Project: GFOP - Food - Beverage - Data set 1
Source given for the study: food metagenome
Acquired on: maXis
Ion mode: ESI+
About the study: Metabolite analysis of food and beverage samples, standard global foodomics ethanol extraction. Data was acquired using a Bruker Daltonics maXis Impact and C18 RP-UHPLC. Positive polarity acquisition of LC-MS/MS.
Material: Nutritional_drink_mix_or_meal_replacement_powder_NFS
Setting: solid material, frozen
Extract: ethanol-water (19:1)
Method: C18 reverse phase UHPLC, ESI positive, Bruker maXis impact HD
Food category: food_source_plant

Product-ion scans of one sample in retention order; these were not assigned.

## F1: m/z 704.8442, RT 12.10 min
<peaks>
117.0943 6767
175.1370 5385
186.1280 3918
233.1779 3078
244.1705 3112
351.2307 4414
380.2560 5849
380.7540 4282
389.2563 7704
409.2754 9062
409.7760 2868
429.2911 3730
438.2929 8695
438.7955 5322
447.3027 8442
467.3154 9999
467.8195 7172
496.3438 7470
496.8389 3984
505.3414 7397
525.3611 5927
525.8528 3178
554.3824 4592
563.3843 4238
583.4026 4956
621.4311 6679
679.4708 8466
680.4765 4602
</peaks>

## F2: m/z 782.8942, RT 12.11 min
<peaks>
117.0943 3149
175.1356 2398
380.2516 2411
381.2442 2267
389.2575 2805
409.2701 4345
438.2919 3518
439.2890 5170
447.3038 2693
467.3163 2829
468.3077 2986
468.8099 2881
496.3372 2541
497.3279 4145
497.8317 2335
505.3369 2279
525.3591 2267
526.3520 3037
555.3707 2373
563.3859 2499
584.3912 2379
679.4692 2385
737.5134 2204
739.4990 2873
780.5274 5170
780.7772 9999
781.0265 7597
781.2714 4089
</peaks>

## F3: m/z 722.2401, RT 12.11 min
<peaks>
117.0939 494
233.1784 432
380.2512 437
389.2541 573
402.2664 581
409.2715 589
409.7758 439
431.2849 570
433.2849 472
438.2945 553
447.2991 554
460.3072 428
461.3007 397
467.3172 782
489.3272 589
489.8257 381
496.3389 622
505.3415 437
525.3591 422
541.3531 390
547.3724 592
621.4156 412
665.4480 507
679.4683 714
718.7310 751
718.9801 413
719.2349 559
722.2396 9999
</peaks>

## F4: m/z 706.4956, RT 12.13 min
<peaks>
117.0943 335
175.1360 172
215.1494 200
233.1803 231
351.2317 230
371.2487 276
380.2543 341
389.2577 415
409.2733 551
409.7776 358
438.2958 715
438.7992 193
447.2977 475
467.3189 519
467.8185 394
496.3393 593
496.8376 235
505.3438 402
525.3631 291
525.8652 196
554.3834 271
554.8781 164
563.3821 306
583.3976 172
621.4312 472
622.4319 183
679.4713 434
706.4959 9999
</peaks>

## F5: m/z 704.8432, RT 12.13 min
<peaks>
117.0932 4353
157.1069 2673
175.1359 4509
331.2138 2798
351.2326 2807
371.2497 3603
380.2520 5712
389.2573 6347
409.2766 9716
409.7766 5224
429.2899 2749
438.2961 9286
438.7972 3313
447.3021 9999
467.3187 9594
467.8198 3364
468.3187 2881
496.3375 7123
496.8398 4419
505.3450 6928
525.3597 7558
525.8629 2990
554.3782 4062
554.8826 2632
563.3851 6454
621.4280 5971
679.4746 9594
680.4685 2915
</peaks>

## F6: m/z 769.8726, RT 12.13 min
<peaks>
99.0834 238
117.0937 264
157.1245 226
388.2515 225
389.2566 329
409.2756 222
417.2776 240
438.3013 243
446.2932 253
467.3157 452
475.3185 320
496.3422 274
504.3358 381
505.3375 310
533.3551 270
562.3809 232
563.3880 285
620.4235 221
621.4330 250
695.4682 287
733.2448 225
737.5161 273
753.5028 224
766.2720 789
766.5131 854
766.7645 632
767.0217 382
769.8696 9999
</peaks>

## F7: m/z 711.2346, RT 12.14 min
<peaks>
117.0930 638
133.0904 450
166.0952 357
175.1379 560
177.1163 331
417.2734 553
432.2759 381
461.2939 418
467.3134 355
489.3342 338
497.3318 399
504.3350 408
505.3421 321
519.3437 348
533.3547 474
556.3589 468
563.3755 321
628.4197 344
641.5231 410
674.7036 431
707.4989 1066
707.7268 760
707.8324 805
707.9819 770
708.1794 460
708.2253 582
708.4705 421
711.2322 9999
</peaks>

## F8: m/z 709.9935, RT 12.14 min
<peaks>
706.1599 1716
706.4949 9999
706.8297 9623
707.1638 4848
707.4957 2093
707.7293 436
707.8331 627
</peaks>

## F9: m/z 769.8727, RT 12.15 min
<peaks>
117.0929 307
175.1390 225
388.2491 200
405.2581 221
417.2702 276
438.2946 285
446.7940 230
447.2983 284
467.3192 366
475.3150 275
475.8196 215
496.3394 271
504.3358 334
504.8372 222
505.3453 223
525.3599 196
533.3553 220
562.3779 297
563.3855 244
591.4003 212
621.4275 320
679.4709 220
737.5113 206
766.2646 617
766.5227 586
766.7678 685
767.0158 236
769.8711 9999
</peaks>

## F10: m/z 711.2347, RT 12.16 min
<peaks>
117.0940 289
133.0886 323
166.0961 278
175.1359 256
389.2528 320
417.2737 334
419.2771 286
438.2939 256
446.2896 299
460.3105 315
461.2991 376
475.3180 321
505.3386 344
512.3346 260
519.3416 373
527.3425 259
549.3643 366
599.3996 324
607.4073 298
621.4205 256
679.4607 290
707.1655 413
707.4984 1400
707.7294 496
707.8348 769
707.9849 478
708.4825 402
711.2333 9999
</peaks>

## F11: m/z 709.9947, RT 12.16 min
<peaks>
706.1623 1612
706.4962 9999
706.8300 8940
707.1651 4680
707.5010 1813
707.8354 454
</peaks>

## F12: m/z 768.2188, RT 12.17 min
<peaks>
117.0929 2484
175.1350 2705
233.1806 1947
380.2573 2619
388.2493 2240
409.2717 2627
417.2728 2418
438.2976 3054
446.2966 2507
447.2999 3091
467.3198 2412
467.8204 2203
475.3186 2632
496.3360 2715
504.3364 3545
505.3430 2162
525.3591 1983
533.3574 2561
562.3805 2846
563.3879 2149
621.4274 2715
637.4282 1841
679.4761 2186
737.5136 2472
753.5167 2114
766.0130 5341
766.2672 9999
766.5193 8290
</peaks>

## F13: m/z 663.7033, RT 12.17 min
<peaks>
117.0931 576
380.2625 431
404.2452 322
409.2750 356
438.2987 489
438.7983 310
447.2986 345
462.2928 241
467.3175 592
467.8220 310
487.3318 237
489.3304 310
496.3401 283
496.8457 343
525.3574 404
525.8552 265
549.3474 237
553.3353 437
554.3486 236
554.3849 276
578.8749 267
583.4030 305
607.3970 451
611.3750 336
612.4242 252
621.4329 272
636.4138 245
663.7023 9999
</peaks>

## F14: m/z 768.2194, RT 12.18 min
<peaks>
117.0937 4631
157.1268 2971
175.1358 4477
380.2576 2883
388.2558 4304
389.2588 4826
409.2744 5483
417.2699 4602
438.2991 4223
446.2943 5668
447.3026 3921
467.3210 5273
475.3124 5956
496.3394 3725
504.3382 4484
505.3442 3332
533.3619 2622
533.8522 2666
562.3768 3383
563.3858 4204
591.4014 3340
621.4269 3195
679.4778 3254
737.5176 3608
753.5121 2666
766.0156 7294
766.2687 9462
766.5186 9999
</peaks>

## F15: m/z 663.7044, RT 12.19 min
<peaks>
117.0945 283
166.0952 307
175.1357 275
375.2266 294
380.2523 385
389.2579 322
409.2702 526
409.7729 288
437.2416 240
438.2959 575
460.3062 284
467.3264 477
489.3387 238
496.3381 642
520.3350 312
525.3586 657
525.8744 269
553.3347 241
554.3815 517
554.8856 264
563.3885 329
578.3764 440
583.3997 269
583.9098 286
607.3965 455
611.3763 541
636.4208 240
663.7022 9999
</peaks>

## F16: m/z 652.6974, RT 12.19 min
<peaks>
117.0948 543
144.0799 377
349.1875 271
353.2134 347
380.2578 316
389.2597 424
393.2149 371
409.2769 838
431.2896 316
438.2952 347
438.8006 403
467.3213 337
467.8180 331
469.2946 310
496.3443 984
496.8415 313
498.3312 284
505.3458 432
525.3605 509
547.3759 286
554.8860 276
556.3578 568
567.3418 347
585.3818 284
625.3972 350
650.4414 281
650.9401 271
652.6965 9999
</peaks>

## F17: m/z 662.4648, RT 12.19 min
<peaks>
346.2049 5766
351.2355 4362
375.2304 4714
380.2524 4714
402.2649 4841
409.2752 8217
429.2916 3982
431.9449 3693
437.2495 3950
438.2976 7802
447.3013 5034
467.3242 9999
467.8184 3789
496.3453 9901
505.3347 5126
520.3325 5829
520.8350 3789
525.3615 4458
547.3702 3916
553.3281 4968
554.3840 6020
561.3672 3662
583.4166 3693
607.3983 4108
611.3820 7768
612.4230 4140
621.4319 6752
636.4224 5668
</peaks>

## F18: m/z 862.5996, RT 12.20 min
<peaks>
99.0847 337
117.0936 369
157.1241 302
175.1375 274
186.1295 286
233.1798 278
380.2538 272
389.2578 295
411.2592 235
438.2971 244
440.2754 260
447.3036 319
467.3174 315
496.3405 282
498.3203 228
505.3412 239
556.3669 366
563.3854 259
585.3790 353
614.4031 228
621.4321 290
643.9250 266
679.4659 332
701.4695 281
737.5128 556
795.5625 247
853.6040 282
862.5971 9999
</peaks>

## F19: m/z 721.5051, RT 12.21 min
<peaks>
117.0944 598
175.1392 395
389.2569 816
402.2703 497
409.2727 416
431.2871 435
431.7928 350
433.2853 635
438.2983 886
447.3048 610
460.3195 522
467.3250 586
467.8167 412
489.3279 441
491.3321 410
496.3380 445
505.3448 623
518.8569 468
525.3634 557
533.3565 358
547.3770 521
554.3839 430
563.3915 364
583.4066 437
612.9222 401
665.4558 350
679.4711 414
721.5070 9999
</peaks>

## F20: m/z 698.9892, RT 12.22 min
<peaks>
117.0948 6591
157.1254 3195
175.1363 4953
186.1294 3618
380.2560 6738
380.7556 3281
389.2578 7436
409.2738 9525
409.7758 5351
438.2965 8876
438.8003 3501
447.3005 9999
461.2975 3774
467.3192 9892
467.8195 4111
496.3420 8769
496.8405 4270
505.3422 7138
506.3458 3501
525.3614 6118
554.3787 3984
563.3796 6991
583.4000 4079
621.4291 4648
622.4340 3195
679.4749 6528
696.4756 4060
696.7239 3733
</peaks>

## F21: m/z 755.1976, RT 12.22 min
<peaks>
117.0949 391
157.1233 245
175.1381 348
389.2594 271
395.2587 232
409.2776 294
419.2686 304
424.2809 495
438.2965 354
447.3024 374
453.3037 560
453.8014 233
467.3125 344
482.3274 377
482.8240 228
496.3439 403
511.8420 250
525.3597 373
540.3696 315
621.4287 282
651.4418 233
679.4706 234
706.1675 378
706.5034 596
706.8257 424
711.2328 406
737.5177 409
755.1956 9999
</peaks>

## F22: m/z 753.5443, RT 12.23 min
<peaks>
99.0834 5849
117.0944 5781
157.1272 4765
175.1382 5961
186.1278 4702
380.2556 5283
389.2589 4958
409.2728 8417
419.2603 4619
424.2824 5961
438.3023 7367
447.3011 8383
453.2983 5248
467.3154 6865
482.3255 8012
496.3365 4863
505.3372 4636
511.3462 6186
525.3572 5717
554.3819 5829
621.4294 6201
651.4412 4475
706.1612 9999
706.4932 9110
706.8344 6445
711.2402 6576
722.2435 5122
737.5091 5170
</peaks>

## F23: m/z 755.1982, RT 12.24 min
<peaks>
115.0783 315
117.0947 341
186.1275 226
380.2573 327
395.2622 228
409.2756 202
424.2817 357
438.2958 293
447.2996 377
453.3043 370
453.8033 203
467.3192 384
482.3252 347
496.3430 345
505.3426 267
511.3447 357
511.8470 270
525.3629 274
563.3882 278
569.8914 218
621.4276 231
679.4769 296
706.1661 289
706.5015 246
709.4792 223
711.4868 251
737.5140 242
755.1975 9999
</peaks>

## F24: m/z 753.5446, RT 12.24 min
<peaks>
99.0828 5136
117.0930 7773
389.2570 5156
395.2605 5190
409.2790 7397
419.2718 6152
424.2818 5663
438.2978 9999
447.3001 5825
453.3018 6186
467.3192 5546
482.3297 6332
496.3408 9638
505.3446 7397
511.3459 6547
525.3641 7612
535.3561 5302
540.3663 6332
563.3914 5746
569.3929 5810
621.4274 6513
651.4395 5727
679.4719 5336
706.1591 7411
706.4941 8085
706.8400 5497
711.2422 5922
737.5181 6728
</peaks>

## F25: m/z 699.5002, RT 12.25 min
<peaks>
117.0942 5172
157.1064 3949
157.1258 2635
175.1390 4491
233.1818 3423
313.2034 3652
351.2316 3875
371.2498 2315
380.2549 5418
389.2589 8728
409.2778 7423
409.7779 3785
429.2916 2553
438.2987 9649
438.7997 4194
447.3024 8762
467.3191 9999
467.8189 4163
496.3439 6355
496.8436 3243
505.3475 7005
525.3641 5994
525.8641 2946
554.3842 4121
563.3876 6977
583.4057 2791
621.4334 5892
679.4772 6790
</peaks>

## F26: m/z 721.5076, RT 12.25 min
<peaks>
117.0965 814
133.0887 679
175.1371 524
342.2257 555
373.2438 515
380.2521 1029
380.7527 572
409.2758 1045
409.7726 592
431.2872 582
438.2929 629
447.3036 965
460.3145 834
467.3168 864
467.8188 696
489.3292 770
491.3262 575
496.3444 1395
496.8453 1012
505.3458 901
554.3926 508
583.4052 515
613.3582 565
671.3997 609
679.4752 935
689.4719 898
695.4549 582
721.5072 9999
</peaks>

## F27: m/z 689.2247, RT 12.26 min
<peaks>
99.0831 327
108.0902 257
117.0944 500
133.0914 347
175.1377 344
177.1156 271
403.2600 325
424.2839 260
432.2769 303
446.2905 251
447.2876 242
447.7889 266
450.9662 277
461.3018 242
475.3158 307
497.3285 274
533.3657 401
534.3525 315
548.3699 318
562.3784 386
563.3709 321
577.3881 426
620.9252 243
685.7242 555
685.9684 503
686.2158 337
686.4631 256
689.2214 9999
</peaks>

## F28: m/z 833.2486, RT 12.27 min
<peaks>
99.0853 231
117.0951 222
157.1280 290
175.1380 228
233.1815 242
367.2295 187
380.2558 201
396.2519 212
409.2780 236
425.2711 247
447.3028 271
454.2985 297
467.3181 232
483.3151 206
483.8142 269
496.8430 224
512.3400 327
541.3638 255
554.3861 165
599.4098 327
628.4288 182
657.4492 171
679.4818 232
686.4620 191
769.5320 197
792.2924 188
795.5648 167
833.2491 9999
</peaks>

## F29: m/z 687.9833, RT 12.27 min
<peaks>
117.0967 4331
133.0876 4011
157.1259 3418
175.1373 4265
233.1850 2759
403.2564 2824
410.2690 2893
417.2730 4653
432.2829 5209
447.2870 2910
461.3005 3654
490.3199 2910
504.3404 2622
519.3501 2556
533.3591 2571
541.3619 3332
548.3723 4653
556.3586 4179
569.3870 2639
569.8976 3130
606.4122 2622
652.4443 3181
684.8628 2656
685.4574 9999
685.7189 6005
685.9730 5566
686.2172 3503
686.4621 3435
</peaks>

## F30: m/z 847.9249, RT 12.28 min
<peaks>
117.0943 420
157.1256 235
175.1391 363
195.1166 281
349.1917 254
360.2226 231
389.2560 341
409.2773 289
438.3003 399
447.2848 290
467.3187 317
476.3049 253
496.3445 268
505.3351 447
525.3635 270
534.3499 304
563.3771 486
592.3904 285
621.4230 499
621.9135 225
639.4172 226
650.4334 325
679.4634 370
679.9549 327
737.5106 420
755.5022 243
795.5592 326
847.9239 9999
</peaks>

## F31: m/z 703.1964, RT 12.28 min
<peaks>
117.0944 789
175.1400 1006
186.1291 919
313.2050 843
380.2527 1538
389.2621 1294
409.2786 2049
409.7773 809
438.2991 1919
438.7979 1179
447.3041 1861
467.3220 1795
467.8210 978
496.3406 1950
496.8466 716
505.3499 1209
525.3633 1385
554.3837 1241
563.3893 1274
621.4313 1557
679.4779 1626
680.4792 665
699.9797 6435
700.2296 9999
700.4808 8471
700.7326 5434
700.9789 2898
701.2310 1004
</peaks>

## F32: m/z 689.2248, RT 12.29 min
<peaks>
99.0834 253
115.0782 347
117.0951 342
133.0875 307
175.1378 302
395.2650 284
396.2488 210
403.2606 247
417.2787 418
439.2868 236
447.2927 225
467.3126 229
468.3101 220
475.3069 235
476.3100 225
505.3353 210
511.3466 257
533.3617 341
548.8613 218
562.3863 232
584.3909 215
592.4034 249
613.4229 289
621.4079 231
621.9156 229
639.4218 213
685.7189 373
689.2230 9999
</peaks>

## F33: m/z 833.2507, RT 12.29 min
<peaks>
99.0832 248
117.0955 264
157.1272 238
173.1024 358
175.1368 295
380.2564 247
389.2634 218
396.2518 265
409.2780 233
425.2729 322
438.2958 198
447.2994 265
454.2906 287
467.3224 226
467.8156 217
483.3142 318
483.8169 229
496.3401 335
512.3421 454
512.8384 213
525.3633 200
541.3610 307
570.3781 253
599.3959 229
599.9064 240
737.5167 388
795.5606 270
833.2494 9999
</peaks>

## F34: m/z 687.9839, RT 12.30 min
<peaks>
99.0844 6171
115.0779 5908
175.1390 6103
381.2436 6567
389.2473 5082
418.2618 4851
424.2800 6830
439.2920 5776
446.2979 6005
454.2902 6567
461.3060 5312
475.3157 8183
490.3216 7426
519.3467 6733
533.3655 7621
534.3618 5678
541.3645 5214
562.3758 4851
569.3804 5971
621.9213 5014
643.4313 5214
679.4745 5444
684.8516 5678
684.9662 5146
685.0663 6635
685.4545 9999
685.9774 5707
686.4620 7787
</peaks>

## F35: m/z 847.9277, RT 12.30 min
<peaks>
99.0830 260
115.0795 236
117.0943 364
157.1253 331
175.1372 260
233.1810 221
360.2231 231
389.2564 265
418.2652 217
438.2933 251
447.2931 471
467.3180 330
476.3091 372
496.3407 257
505.3334 543
534.3477 413
534.8521 253
563.3799 473
563.8727 269
592.3914 379
592.8965 227
621.4249 403
650.4329 300
650.9440 292
679.4611 457
737.5088 341
795.5552 373
847.9236 9999
</peaks>

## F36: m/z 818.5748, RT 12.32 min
<peaks>
117.0948 297
157.1241 197
186.1310 192
403.2580 233
409.2770 245
432.2794 204
438.3046 239
438.7978 199
447.3029 273
461.3024 270
461.8064 191
467.3233 312
490.3294 192
496.3413 240
519.3473 282
525.3602 209
548.3666 216
563.3910 230
577.3857 195
621.4318 237
679.4741 282
737.5138 301
780.7805 221
781.0432 218
783.5320 230
795.5564 192
817.0553 373
818.5728 9999
</peaks>

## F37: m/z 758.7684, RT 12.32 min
<peaks>
706.4991 456
754.8649 2469
755.1996 9999
755.5332 9862
755.8690 4836
756.2006 2124
756.5385 715
758.7693 4582
</peaks>

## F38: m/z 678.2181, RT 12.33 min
<peaks>
108.0883 351
117.0901 329
157.1258 266
177.1193 262
366.2442 282
417.2794 405
421.2509 274
446.3000 361
461.3001 341
490.3257 456
497.3377 298
504.3417 379
541.3536 353
548.3687 294
555.3807 272
562.3781 317
563.3813 373
570.3928 272
584.3952 313
584.9023 276
606.4060 296
657.4504 367
674.7186 410
675.8558 266
676.0597 555
676.2596 561
676.4623 426
678.2171 9999
</peaks>

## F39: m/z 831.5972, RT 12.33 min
<peaks>
117.0959 3257
173.1048 2106
175.1379 2741
186.1286 2147
389.2633 2015
425.2840 1980
438.3013 2453
454.2980 2849
467.3213 2724
483.3136 2890
496.8409 2081
512.3370 2412
541.3559 2423
541.8591 2219
554.3848 2237
563.3955 2759
570.3816 3108
599.3998 1980
621.4337 2118
679.4795 3076
737.5203 2680
795.5644 2519
827.5586 2387
828.0614 3000
828.3129 8075
828.5638 9999
828.8154 5004
829.0668 3652
</peaks>

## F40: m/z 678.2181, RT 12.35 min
<peaks>
117.0951 238
133.0897 288
144.0809 288
157.1282 412
360.2227 229
381.2491 243
417.2779 249
424.2838 329
432.2792 343
439.2903 295
446.3015 363
447.3037 322
453.3036 283
483.3233 341
511.3450 326
526.3531 280
541.3586 260
548.3674 244
555.3788 244
570.3920 273
577.3868 236
598.4126 258
627.4423 275
674.9622 248
676.0480 355
676.2574 448
676.4631 243
678.2175 9999
</peaks>

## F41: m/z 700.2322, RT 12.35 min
<peaks>
117.0943 577
175.1377 540
313.2040 469
371.2483 423
380.2592 707
389.2616 612
409.2791 1429
409.7767 415
438.2980 807
438.7997 376
447.3019 737
467.3195 1161
467.8228 453
496.3439 1009
496.8413 505
505.3378 336
518.3544 388
525.3627 977
535.3380 347
554.3835 641
554.8863 435
563.3872 573
583.4058 539
583.9088 444
621.4315 588
641.3928 390
679.4763 745
700.2313 9999
</peaks>

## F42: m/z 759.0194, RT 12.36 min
<peaks>
117.0960 416
706.5038 429
722.2402 424
740.1838 622
754.8632 701
755.1989 7504
755.5333 9999
755.8671 6552
756.2025 2922
756.5372 1022
759.0205 6933
</peaks>

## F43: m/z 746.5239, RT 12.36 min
<peaks>
99.0823 2147
117.0970 3005
133.0896 2685
157.1252 1554
166.0952 2272
175.1364 2981
418.2679 1554
432.2856 1780
438.3005 1701
447.2971 2639
467.3194 1678
505.3404 1904
511.3498 1850
519.3421 1608
526.3507 1515
555.3746 1515
711.2421 2693
711.4781 1998
725.8538 1632
733.2585 1780
737.5170 1483
743.5226 1733
743.8560 1623
744.0072 7001
744.2581 9999
744.5063 9076
744.7581 4262
745.0139 2264
</peaks>

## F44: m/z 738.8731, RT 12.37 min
<peaks>
99.0826 604
117.0961 556
157.1267 526
175.1388 661
373.2486 521
380.2574 801
389.2618 699
402.2686 651
409.2762 854
431.2935 663
433.2824 601
438.2971 998
447.3073 778
460.3114 836
467.3219 751
489.3299 914
496.3428 554
505.3464 781
525.3666 561
547.3762 583
563.3799 521
621.4252 636
722.2434 648
723.5086 506
736.5050 6991
736.7552 9203
737.0076 9999
737.2584 5649
</peaks>

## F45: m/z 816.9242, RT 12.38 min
<peaks>
117.0954 9598
157.1264 7828
175.1386 9999
186.1305 5079
380.2548 6195
403.2585 8202
409.2791 6923
432.2793 5956
438.3008 6731
447.3024 6671
461.3067 7207
467.3175 7828
490.3202 5718
496.3420 5676
519.3469 7352
519.8532 5261
525.3629 5555
548.3639 6731
554.3813 5480
563.3937 5126
577.3909 5896
606.4105 6479
606.9160 6568
621.4374 5350
635.9377 5452
679.4752 5644
737.5198 7623
795.5610 7562
</peaks>

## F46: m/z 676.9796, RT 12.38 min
<peaks>
89.0616 6651
144.0772 6437
177.1185 5750
388.2490 7338
389.2650 6307
403.2551 5536
409.2735 5578
417.2721 7208
417.7780 7254
431.7838 5792
439.2927 6009
447.3015 5666
453.3012 5620
461.3115 6781
467.3140 9999
468.3123 9228
482.3288 5963
497.3352 5750
504.3346 5708
511.3431 9270
525.3633 5792
540.3751 5536
548.3753 8197
592.4021 6265
607.4083 5666
621.4265 6181
656.4494 7124
665.4597 7640
</peaks>

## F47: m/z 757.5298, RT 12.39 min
<peaks>
754.8663 8510
755.2004 9999
755.5342 7577
755.8706 3571
</peaks>

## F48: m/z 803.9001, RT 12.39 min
<peaks>
117.0959 352
157.1265 217
186.1286 219
381.2418 229
409.2744 244
410.7723 224
417.2725 218
438.2997 285
439.2886 296
446.2987 298
467.3160 301
467.8231 222
468.3114 400
496.3377 242
497.3317 232
505.3439 229
525.3624 213
526.3608 321
555.3719 276
583.9115 232
584.3962 236
613.4174 263
679.4686 198
737.5168 340
738.5250 204
759.2696 241
795.5618 301
803.9001 9999
</peaks>

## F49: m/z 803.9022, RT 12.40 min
<peaks>
99.0847 366
117.0961 386
175.1388 272
233.1850 216
380.2575 212
409.2798 190
410.2682 226
438.3002 302
439.2902 327
447.3054 251
467.3208 300
467.8211 244
468.3110 242
468.8141 191
496.3424 202
497.3334 288
505.3484 199
525.3635 246
526.3544 277
554.3863 191
555.3751 253
563.3882 211
584.4019 300
679.4802 328
737.5154 239
739.5048 189
795.5627 195
803.9019 9999
</peaks>

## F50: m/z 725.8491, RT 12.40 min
<peaks>
99.0836 252
117.0946 471
175.1381 457
233.1807 268
380.2548 466
389.2613 417
409.2833 503
438.2996 603
438.8050 255
447.3050 597
467.3249 668
467.8218 246
496.3443 542
505.3498 563
525.3669 374
554.3864 302
563.3865 435
621.4312 430
679.4747 377
689.2231 254
711.2391 393
711.7502 248
721.9975 417
722.2435 2154
722.4947 2093
722.7501 1743
723.0007 997
725.8504 9999
</peaks>

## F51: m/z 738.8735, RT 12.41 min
<peaks>
117.0948 496
375.2464 401
389.2615 424
402.2658 624
409.2764 540
431.2922 436
433.2897 510
438.3034 610
447.3030 652
460.3129 603
467.3229 522
489.3304 536
525.3636 458
563.3889 403
607.4166 421
621.4281 466
679.4727 482
722.2453 405
736.5067 6088
736.7562 9999
737.0087 9442
737.2572 5414
</peaks>
